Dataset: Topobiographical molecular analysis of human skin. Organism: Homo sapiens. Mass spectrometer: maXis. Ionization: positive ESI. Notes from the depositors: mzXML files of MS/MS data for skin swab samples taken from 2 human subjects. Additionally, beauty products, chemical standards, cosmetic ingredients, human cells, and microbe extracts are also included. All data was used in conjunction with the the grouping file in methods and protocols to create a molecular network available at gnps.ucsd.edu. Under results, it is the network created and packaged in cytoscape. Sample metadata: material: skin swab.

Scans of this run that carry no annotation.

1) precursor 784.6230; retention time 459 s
95.0841 (15) | 135.0813 (12) | 137.0969 (15) | 139.1111 (14) | 161.1343 (12)
209.0118 (12) | 249.1619 (14) | 309.2802 (100) | 310.2822 (33) | 331.2224 (12)
353.3129 (18) | 367.1472 (12) | 412.2722 (12) | 413.3388 (13) | 439.3403 (12)
467.3506 (12) | 661.5015 (12) | 754.3945 (14) | 767.5558 (23) | 768.5592 (19)
780.4437 (18) | 781.5107 (14)

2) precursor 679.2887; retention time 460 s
337.1023 (54) | 338.1090 (12) | 339.1030 (4) | 365.1341 (100) | 366.1385 (38)
367.1413 (9) | 677.4631 (4)

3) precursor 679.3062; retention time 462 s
117.0862 (3) | 149.0622 (3) | 150.1493 (3) | 173.1577 (3) | 233.1721 (4)
309.2815 (9) | 337.1050 (44) | 338.1069 (12) | 339.1140 (4) | 340.1107 (4)
365.1364 (100) | 366.1409 (20) | 367.1340 (7) | 422.7702 (3) | 499.3358 (3)
638.4571 (4) | 676.9216 (3)

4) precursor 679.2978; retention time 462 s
337.1044 (67) | 338.1064 (11) | 339.1099 (5) | 365.1364 (100) | 366.1388 (32)
367.1397 (4)

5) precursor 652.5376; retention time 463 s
109.1010 (4) | 117.0970 (4) | 134.0870 (3) | 234.1478 (4) | 265.1439 (3)
309.2805 (18) | 310.2828 (5) | 337.1032 (100) | 338.1066 (19) | 371.2296 (3)
386.2483 (5) | 415.2421 (3) | 509.8320 (4) | 591.3834 (3) | 593.5758 (3)

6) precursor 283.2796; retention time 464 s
111.0839 (40) | 115.0769 (33) | 121.1040 (85) | 123.0843 (37) | 125.1355 (40)
129.0899 (34) | 130.1198 (34) | 135.1171 (81) | 139.1127 (37) | 143.1050 (49)
149.1351 (40) | 151.1525 (34) | 157.0614 (37) | 165.1611 (46) | 177.1074 (37)
181.1577 (46) | 186.1968 (34) | 191.1746 (37) | 205.1955 (33) | 227.1992 (49)
247.2430 (100) | 265.2499 (40)

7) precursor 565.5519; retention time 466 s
95.0841 (10) | 123.1197 (18) | 139.1143 (12) | 163.1478 (13) | 199.1643 (14)
215.1416 (10) | 247.2423 (15) | 265.2528 (100) | 266.2572 (32) | 267.2594 (15)
283.2628 (44) | 284.2663 (16) | 285.2751 (13) | 287.1184 (9) | 291.2842 (9)
309.2739 (11) | 507.4957 (10) | 523.4163 (9) | 529.4980 (22) | 530.5035 (9)
531.5199 (9) | 547.4173 (10)

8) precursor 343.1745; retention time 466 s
105.0346 (29) | 106.0346 (11) | 108.0940 (6) | 114.0872 (7) | 133.1011 (6)
146.0769 (6) | 163.0764 (100) | 164.0780 (8) | 169.0356 (5) | 179.1827 (7)
239.1273 (7) | 281.2426 (5) | 297.9117 (6) | 321.2245 (5) | 324.3289 (5)
339.2221 (5) | 340.3933 (6) | 341.1888 (6) | 341.2670 (7) | 341.3890 (5)

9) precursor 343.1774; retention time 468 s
105.0334 (52) | 131.0855 (7) | 153.9891 (4) | 157.1137 (5) | 163.0747 (100)
163.9175 (7) | 164.0797 (12) | 185.0968 (6) | 198.0854 (5) | 206.1042 (6)
209.1583 (6) | 220.2136 (5) | 233.2238 (4) | 261.2086 (5) | 282.2505 (5)
283.1966 (5) | 286.9330 (5) | 293.2183 (5) | 299.2598 (6) | 305.2385 (5)
341.2678 (5) | 341.3881 (5)

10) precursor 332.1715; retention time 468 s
105.0331 (22) | 106.0345 (4) | 149.0592 (100) | 150.0646 (12) | 151.0694 (4)
192.1860 (4) | 218.0620 (5) | 260.1974 (5) | 317.3075 (3)

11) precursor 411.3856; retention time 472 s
106.0735 (81) | 107.0813 (68) | 116.9766 (71) | 123.1197 (90) | 181.0908 (65)
183.0117 (68) | 186.0015 (81) | 190.0201 (71) | 190.9944 (68) | 192.8896 (74)
203.0215 (81) | 210.1545 (71) | 224.1198 (68) | 271.1806 (65) | 279.2089 (81)
327.1855 (87) | 328.1811 (100) | 328.9826 (68) | 338.1665 (77) | 347.1805 (81)
361.0577 (71) | 394.3521 (74)

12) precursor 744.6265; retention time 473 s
161.1217 (27) | 173.0872 (27) | 185.1348 (29) | 221.1264 (30) | 254.1424 (24)
265.1565 (24) | 267.1877 (26) | 267.2722 (26) | 309.2767 (25) | 327.2179 (30)
327.7504 (30) | 337.1080 (94) | 365.1376 (36) | 401.3561 (27) | 407.2492 (26)
490.2385 (25) | 629.4512 (26) | 683.5549 (25) | 711.5332 (25) | 727.5573 (100)
728.5492 (82) | 741.6585 (38)

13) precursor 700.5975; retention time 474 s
105.0391 (16) | 133.0854 (38) | 153.1587 (14) | 164.0754 (14) | 177.0914 (15)
178.1169 (16) | 184.0730 (25) | 265.1665 (21) | 270.2579 (20) | 283.2668 (24)
300.1844 (19) | 313.3075 (25) | 337.1024 (24) | 343.1652 (15) | 353.2119 (14)
366.1343 (15) | 383.1089 (23) | 395.2527 (19) | 459.2901 (24) | 478.3540 (15)
683.5268 (100) | 685.5374 (24)

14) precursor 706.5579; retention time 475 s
87.8703 (5) | 207.0987 (3) | 211.0518 (3) | 223.1236 (4) | 243.9448 (3)
279.1224 (4) | 282.9590 (4) | 344.1674 (4) | 365.1361 (100) | 365.8984 (4)
366.0240 (4) | 366.1387 (26) | 366.1828 (4) | 367.1463 (6) | 389.2160 (3)
390.2012 (4) | 398.3501 (3) | 427.8304 (4) | 431.2301 (3) | 549.3738 (4)
586.6974 (3) | 690.3972 (4)

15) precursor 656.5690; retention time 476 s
97.1034 (12) | 102.0695 (12) | 133.0875 (41) | 177.1117 (27) | 189.1057 (12)
192.0151 (12) | 203.1518 (14) | 239.1519 (12) | 255.1512 (13) | 281.9365 (14)
293.1876 (13) | 313.3102 (12) | 338.1068 (13) | 357.3367 (35) | 358.3387 (12)
359.3519 (12) | 365.1323 (23) | 392.4235 (14) | 397.3784 (17) | 639.5043 (100)
640.5101 (30) | 641.5087 (18)

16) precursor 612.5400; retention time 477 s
133.0853 (12) | 141.1126 (11) | 161.0713 (12) | 177.1107 (11) | 221.1349 (24)
239.1541 (12) | 265.1648 (19) | 266.1729 (11) | 283.1842 (13) | 299.1108 (14)
313.3069 (14) | 316.2796 (13) | 327.2359 (12) | 357.3407 (23) | 371.2225 (31)
403.3344 (11) | 475.0290 (14) | 589.2436 (11) | 595.4763 (100) | 596.4805 (42)
597.4952 (11) | 610.3851 (20)

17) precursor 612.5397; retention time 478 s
121.1071 (10) | 123.1241 (10) | 131.0742 (11) | 133.0847 (55) | 135.1183 (9)
177.1113 (15) | 221.1366 (13) | 225.2558 (12) | 265.1663 (13) | 300.1502 (10)
307.1456 (10) | 313.3061 (25) | 327.2036 (10) | 337.0974 (23) | 353.2248 (9)
357.3346 (15) | 365.1385 (12) | 371.2268 (28) | 559.4540 (10) | 595.4735 (100)
596.4796 (57) | 597.4886 (21)

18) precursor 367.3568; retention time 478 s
105.0695 (4) | 147.1144 (3) | 227.1844 (5) | 365.1353 (100)

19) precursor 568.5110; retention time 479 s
117.0992 (4) | 133.0850 (25) | 177.0545 (5) | 177.1124 (15) | 221.1351 (8)
222.1390 (5) | 225.2614 (5) | 251.1147 (4) | 265.1678 (12) | 269.2785 (7)
283.1755 (10) | 309.1943 (5) | 313.3090 (8) | 327.2002 (18) | 328.1996 (5)
357.3342 (7) | 463.4054 (8) | 523.4217 (5) | 551.3777 (5) | 551.4529 (100)
552.4496 (28) | 553.4529 (6)

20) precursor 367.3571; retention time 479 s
117.0691 (3) | 365.1362 (100)

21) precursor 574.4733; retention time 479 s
128.0820 (28) | 213.1136 (23) | 220.8515 (23) | 233.0751 (27) | 241.0745 (30)
243.2218 (29) | 261.1100 (100) | 263.1920 (31) | 277.2256 (30) | 299.2482 (25)
314.3130 (24) | 337.1018 (89) | 338.1125 (16) | 365.1297 (51) | 366.1333 (19)
401.2086 (25) | 539.3582 (28)

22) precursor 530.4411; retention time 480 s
109.0636 (68) | 129.0537 (71) | 183.0547 (86) | 214.1395 (75) | 272.2753 (79)
316.3007 (50) | 320.8860 (86) | 337.1216 (100) | 365.1340 (57) | 366.1534 (86)
467.8665 (75) | 481.3159 (82) | 510.4743 (79) | 528.2822 (86)

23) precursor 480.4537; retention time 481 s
123.0491 (5) | 127.1454 (5) | 133.0857 (14) | 141.1108 (9) | 161.1318 (5)
177.1157 (9) | 178.1108 (6) | 221.1393 (8) | 222.1425 (6) | 225.2605 (8)
239.1465 (31) | 269.2868 (6) | 313.3164 (18) | 409.8536 (4) | 415.3545 (4)
435.3505 (5) | 435.3780 (6) | 445.8241 (4) | 463.4007 (100) | 464.4041 (27)
465.4059 (11) | 478.3631 (5)

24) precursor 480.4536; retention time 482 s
127.1440 (9) | 133.0852 (29) | 141.1137 (11) | 151.0958 (5) | 173.1553 (5)
177.1098 (16) | 195.1211 (8) | 221.1356 (5) | 225.2542 (8) | 229.1079 (5)
239.1481 (27) | 283.2655 (5) | 301.8199 (5) | 307.1909 (5) | 313.3111 (15)
337.1086 (7) | 408.1366 (5) | 435.3901 (8) | 463.4000 (100) | 464.4018 (42)
465.3937 (8) | 478.4240 (5)

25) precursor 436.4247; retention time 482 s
107.0670 (4) | 111.1186 (5) | 117.0928 (4) | 133.0864 (11) | 151.0963 (11)
177.1097 (14) | 178.1144 (4) | 185.1348 (5) | 195.1224 (18) | 196.1228 (4)
210.1719 (4) | 219.1852 (4) | 225.2465 (4) | 225.2674 (4) | 313.3052 (4)
351.8458 (4) | 357.3373 (5) | 376.3403 (5) | 418.1228 (4) | 419.3736 (100)
420.3751 (12) | 421.3834 (10)

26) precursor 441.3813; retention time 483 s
107.0855 (92) | 159.1189 (73) | 205.1177 (100) | 233.0751 (77) | 254.0821 (81)
314.2425 (73) | 332.1893 (81) | 353.2307 (85) | 355.8177 (77) | 378.1127 (81)
425.3455 (73) | 439.3486 (85)

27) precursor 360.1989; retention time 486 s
105.0337 (39) | 158.9358 (3) | 163.0749 (100) | 164.0789 (23) | 165.0752 (4)
211.1385 (4) | 314.1683 (4)

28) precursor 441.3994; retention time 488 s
91.0579 (40) | 93.0707 (37) | 95.0852 (37) | 107.0860 (94) | 108.8581 (34)
109.0670 (38) | 109.1009 (40) | 119.0862 (58) | 121.0988 (100) | 123.1152 (35)
131.0855 (35) | 136.0836 (37) | 145.1011 (35) | 147.1157 (34) | 148.1194 (34)
161.1190 (35) | 202.1610 (35) | 203.1715 (37) | 329.2818 (35) | 396.3524 (37)
399.1064 (35) | 399.7640 (35)

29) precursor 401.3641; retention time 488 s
105.0683 (63) | 109.1030 (71) | 123.1178 (61) | 127.1094 (54) | 135.1158 (56)
145.0980 (49) | 148.1242 (59) | 151.1094 (59) | 153.0701 (61) | 189.1111 (51)
195.1245 (61) | 247.2508 (54) | 275.2393 (54) | 291.2639 (100) | 307.8670 (49)
339.6855 (54) | 353.3426 (54) | 366.3168 (59) | 377.4014 (59) | 383.3326 (44)
399.2553 (59) | 399.3102 (90)

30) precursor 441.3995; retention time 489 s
100.0865 (40) | 108.0919 (44) | 124.1189 (63) | 125.0977 (40) | 133.1024 (73)
137.1282 (45) | 145.1009 (100) | 147.1145 (34) | 149.0956 (37) | 151.1158 (34)
157.0988 (44) | 161.1342 (44) | 163.0785 (40) | 175.1125 (39) | 191.1730 (34)
195.1718 (40) | 209.1641 (40) | 235.1743 (37) | 262.1865 (37) | 295.2681 (34)
355.3414 (35) | 358.3801 (35)
